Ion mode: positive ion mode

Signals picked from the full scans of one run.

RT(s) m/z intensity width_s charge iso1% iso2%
1087 165.451 6.1e0 4 - - -
1088 247.870 2.0e1 8 - - -
1088 100.511 1.6e1 12 - - -
1088 108.963 1.2e1 5 - - -
1088 272.889 7.1e0 5 - - -
1089 131.935 9.9e0 7 - - -
1089 244.875 2.8e1 7 - - -
1090 299.911 8.1e0 5 - - -
1090 263.875 3.2e1 9 - - -
1090 303.893 3.0e1 6 - - -
1090 184.982 1.7e1 3 - - -
1091 131.976 1.7e1 5 - - -
1091 149.954 1.7e1 5 - - -
1091 406.787 9.1e0 4 - - -
1091 102.094 3.0e0 2 - - -
1091 512.834 1.6e1 8 - - -
1091 201.003 8.2e0 6 - - -
1091 297.896 5.1e0 4 - - -
1092 126.973 1.5e1 11 - - -
1092 160.973 9.1e0 3 - - -
1092 242.894 8.7e0 6 - - -
1092 111.517 5.5e0 3 - - -
1092 297.078 4.1e0 7 - - -
1092 550.648 3.0e0 6 - - -
1092 265.872 9.1e0 3 - - -
1092 239.899 5.1e0 4 - - -
1092 294.871 5.1e0 5 - - -
1092 143.061 3.0e0 6 - - -
1093 217.866 9.4e0 3 - - -
1093 151.955 5.1e0 5 - - -
1093 124.946 3.0e0 3 - - -
1093 139.028 3.0e0 4 - - -
1093 304.900 2.7e1 6 - - -
1093 156.976 2.1e1 4 - - -
1093 278.894 3.0e0 5 - - -
1093 141.778 3.0e0 3 - - -
1094 638.640 3.0e0 5 1 67 -
1095 138.980 9.3e0 6 - - -
1095 100.939 4.1e0 4 - - -
1095 161.967 4.1e0 3 - - -
